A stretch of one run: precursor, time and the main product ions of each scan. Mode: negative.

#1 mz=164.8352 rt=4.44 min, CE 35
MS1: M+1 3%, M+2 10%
strong, 33-100%	164.8352
weak, 0-8%	54.9504,63.0045,81.0723,90.9995,136.9310

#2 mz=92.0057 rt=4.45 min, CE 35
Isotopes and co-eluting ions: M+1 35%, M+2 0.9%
strong, 33-100%	59.6211,59.6227,62.0509,63.3843,64.2757,65.5944,67.0661,70.2990,76.8718,87.7103,87.7153,89.5246

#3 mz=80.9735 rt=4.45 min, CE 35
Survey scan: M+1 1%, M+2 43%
strong, 33-100%	54.9640,61.9746,62.0539

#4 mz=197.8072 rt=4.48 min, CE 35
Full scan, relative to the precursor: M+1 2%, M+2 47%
strong, 33-100%	160.8410,162.8381,197.8071

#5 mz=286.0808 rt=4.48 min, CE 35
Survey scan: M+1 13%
strong, 33-100%	68.9944,112.9843

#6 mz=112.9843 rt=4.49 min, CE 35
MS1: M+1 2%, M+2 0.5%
strong, 33-100%	68.9944
weak, 0-8%	112.9844

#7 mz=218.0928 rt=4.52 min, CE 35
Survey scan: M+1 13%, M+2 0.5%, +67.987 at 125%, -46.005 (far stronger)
strong, 33-100%	172.0871
medium, 8-33%	156.0557
weak, 0-8%	160.8411,173.0904

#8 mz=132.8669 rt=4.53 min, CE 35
strong, 33-100%	132.8666

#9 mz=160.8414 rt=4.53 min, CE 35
strong, 33-100%	160.8410
weak, 0-8%	104.9849,132.9799

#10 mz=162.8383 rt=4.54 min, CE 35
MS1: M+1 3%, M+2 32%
strong, 33-100%	162.8381
weak, 0-8%	118.9913,159.8591

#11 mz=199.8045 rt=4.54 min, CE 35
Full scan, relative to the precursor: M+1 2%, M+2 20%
strong, 33-100%	162.8381,164.8351,199.8042

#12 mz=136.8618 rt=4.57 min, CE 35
strong, 33-100%	136.8617
weak, 0-8%	50.9993,75.0320,91.8763,94.0185

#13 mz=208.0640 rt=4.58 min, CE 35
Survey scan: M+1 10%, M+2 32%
strong, 33-100%	172.0871
medium, 8-33%	156.0557,159.8591,173.0905
weak, 0-8%	157.8620,162.8381,163.8457

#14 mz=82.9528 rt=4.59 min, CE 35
strong, 33-100%	82.9527
weak, 0-8%	66.9578

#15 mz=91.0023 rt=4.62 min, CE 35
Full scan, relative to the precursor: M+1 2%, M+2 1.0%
strong, 33-100%	53.0132,62.0717,64.9997,77.1085,81.0575,81.0667

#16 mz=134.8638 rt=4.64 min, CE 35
strong, 33-100%	134.8641

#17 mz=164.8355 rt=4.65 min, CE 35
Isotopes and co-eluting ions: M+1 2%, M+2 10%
strong, 33-100%	164.8351
weak, 0-8%	63.0045,90.9994,91.8758,136.9308

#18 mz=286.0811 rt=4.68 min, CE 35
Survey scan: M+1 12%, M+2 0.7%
strong, 33-100%	68.9944,112.9843
weak, 0-8%	91.8764

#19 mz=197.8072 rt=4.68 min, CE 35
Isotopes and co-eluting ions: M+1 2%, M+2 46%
strong, 33-100%	160.8411,162.8381,197.8072

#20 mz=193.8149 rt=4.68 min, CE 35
strong, 33-100%	158.8457,193.8147

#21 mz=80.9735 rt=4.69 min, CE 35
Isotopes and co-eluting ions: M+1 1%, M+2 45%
strong, 33-100%	56.9900,57.0659,60.0248,67.9938

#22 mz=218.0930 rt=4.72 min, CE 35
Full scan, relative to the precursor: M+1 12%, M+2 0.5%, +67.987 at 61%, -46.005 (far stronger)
strong, 33-100%	172.0871
medium, 8-33%	156.0557
weak, 0-8%	160.8411,173.0904

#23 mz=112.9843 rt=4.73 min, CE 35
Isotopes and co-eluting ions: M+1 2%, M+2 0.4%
strong, 33-100%	68.9944
weak, 0-8%	112.9844

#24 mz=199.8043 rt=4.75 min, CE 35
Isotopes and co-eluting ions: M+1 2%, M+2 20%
strong, 33-100%	162.8381,164.8351,199.8042

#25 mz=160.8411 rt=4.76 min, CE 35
strong, 33-100%	160.8411
weak, 0-8%	132.9800,157.8621

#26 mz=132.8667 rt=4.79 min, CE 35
strong, 33-100%	132.8666

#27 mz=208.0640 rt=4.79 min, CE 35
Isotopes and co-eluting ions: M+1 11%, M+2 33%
strong, 33-100%	172.0871
medium, 8-33%	159.8591
weak, 0-8%	156.0557,157.8621,162.8381,163.8459,173.0904

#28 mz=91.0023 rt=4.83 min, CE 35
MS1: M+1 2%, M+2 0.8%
strong, 33-100%	87.7119,87.7143
medium, 8-33%	51.0396,51.7660,51.8213,52.3033,53.0065,53.7849,59.3524,60.5835,63.5672,64.6436,65.3693,78.8514,81.0792

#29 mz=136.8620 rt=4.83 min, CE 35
strong, 33-100%	136.8617
weak, 0-8%	52.8989,54.9927,62.0713,69.0278,91.8765,112.0302

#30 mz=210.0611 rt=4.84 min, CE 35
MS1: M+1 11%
strong, 33-100%	172.0871
medium, 8-33%	156.0555,159.8591,173.0904
weak, 0-8%	91.8761,161.8561,164.8353,165.8431

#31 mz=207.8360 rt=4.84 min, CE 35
strong, 33-100%	172.0870
medium, 8-33%	156.0557,159.8591
weak, 0-8%	157.8620,162.8381,163.8458

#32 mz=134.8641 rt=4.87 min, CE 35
strong, 33-100%	134.8642

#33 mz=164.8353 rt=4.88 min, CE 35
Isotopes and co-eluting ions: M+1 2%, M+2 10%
strong, 33-100%	164.8352
weak, 0-8%	63.0045,90.9995,91.8760,136.9311,159.8593

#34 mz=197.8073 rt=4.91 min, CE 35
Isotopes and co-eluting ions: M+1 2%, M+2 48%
strong, 33-100%	160.8411,162.8381,197.8072
weak, 0-8%	163.8386

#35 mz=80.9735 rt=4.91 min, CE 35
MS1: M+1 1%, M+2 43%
strong, 33-100%	50.1235,50.4296,51.4158,57.9721

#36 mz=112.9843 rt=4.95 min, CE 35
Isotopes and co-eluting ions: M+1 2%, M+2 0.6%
strong, 33-100%	68.9944
weak, 0-8%	112.9844

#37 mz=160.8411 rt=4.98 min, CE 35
strong, 33-100%	160.8411

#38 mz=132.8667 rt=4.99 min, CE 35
strong, 33-100%	132.8667

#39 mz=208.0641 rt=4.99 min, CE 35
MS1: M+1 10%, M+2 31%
strong, 33-100%	172.0870
medium, 8-33%	156.0557,157.8620,159.8590,162.8381
weak, 0-8%	122.8929,163.8458,173.0904

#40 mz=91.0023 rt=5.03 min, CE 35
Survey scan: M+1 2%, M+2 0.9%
strong, 33-100%	55.1383,67.3394,68.2805,71.3783,87.7091,87.7114,87.7155

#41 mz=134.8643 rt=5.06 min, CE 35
strong, 33-100%	134.8642
weak, 0-8%	87.7094,91.8762

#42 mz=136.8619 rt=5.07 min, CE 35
strong, 33-100%	136.8617
weak, 0-8%	81.2038,87.7130,103.0980,131.1348

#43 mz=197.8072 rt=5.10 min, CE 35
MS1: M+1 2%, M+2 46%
strong, 33-100%	160.8411,162.8381,197.8072
weak, 0-8%	163.8386

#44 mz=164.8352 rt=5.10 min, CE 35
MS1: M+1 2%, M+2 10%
strong, 33-100%	164.8352
weak, 0-8%	63.0044,90.9996,96.9588,98.9907

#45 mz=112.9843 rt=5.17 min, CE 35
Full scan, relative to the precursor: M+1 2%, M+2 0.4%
strong, 33-100%	68.9944
weak, 0-8%	112.9843

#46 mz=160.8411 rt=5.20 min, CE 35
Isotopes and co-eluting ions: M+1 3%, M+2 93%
strong, 33-100%	160.8411

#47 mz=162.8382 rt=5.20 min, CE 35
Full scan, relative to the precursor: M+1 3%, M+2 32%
strong, 33-100%	162.8381
weak, 0-8%	118.9913

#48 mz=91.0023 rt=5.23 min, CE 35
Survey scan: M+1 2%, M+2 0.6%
strong, 33-100%	50.2073,54.8264,54.9562,56.6124,62.0257,62.1870,70.4393,70.6440,70.6693,70.6773,81.0233,87.6203,87.7099

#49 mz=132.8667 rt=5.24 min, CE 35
strong, 33-100%	132.8666

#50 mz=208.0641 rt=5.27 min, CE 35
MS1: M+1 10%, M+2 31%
strong, 33-100%	172.0871
medium, 8-33%	156.0557,157.8621,159.8591,162.8381,173.0905
weak, 0-8%	122.8929,163.8459

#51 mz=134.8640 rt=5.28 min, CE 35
strong, 33-100%	134.8642

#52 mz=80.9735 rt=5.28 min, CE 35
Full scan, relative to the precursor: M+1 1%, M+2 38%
strong, 33-100%	50.4671,52.1975,58.9627,61.0192,61.6320,61.6336,62.1652,69.0832

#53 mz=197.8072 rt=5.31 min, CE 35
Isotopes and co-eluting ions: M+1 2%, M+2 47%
strong, 33-100%	160.8411,162.8381,197.8072

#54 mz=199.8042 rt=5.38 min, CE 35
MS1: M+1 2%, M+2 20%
strong, 33-100%	162.8381,164.8352,199.8043
weak, 0-8%	163.8386

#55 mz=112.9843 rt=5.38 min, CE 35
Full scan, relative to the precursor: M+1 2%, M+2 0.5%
strong, 33-100%	68.9944
weak, 0-8%	112.9844

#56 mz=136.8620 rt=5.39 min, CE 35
strong, 33-100%	136.8617
weak, 0-8%	76.9357,81.0629,84.0859,94.0425,131.0694

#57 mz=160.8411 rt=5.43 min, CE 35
strong, 33-100%	160.8411

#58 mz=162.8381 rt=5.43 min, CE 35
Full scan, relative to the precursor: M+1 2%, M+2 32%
strong, 33-100%	162.8381
weak, 0-8%	62.0661,94.1032,118.9914

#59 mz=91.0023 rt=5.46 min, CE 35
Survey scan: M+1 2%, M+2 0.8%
strong, 33-100%	55.0225,55.0393,65.0479,70.9242

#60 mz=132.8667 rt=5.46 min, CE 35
strong, 33-100%	132.8666
weak, 0-8%	91.8747,91.8769

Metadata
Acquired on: Thermo Q Exactive Orbitrap
Run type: blank
Project: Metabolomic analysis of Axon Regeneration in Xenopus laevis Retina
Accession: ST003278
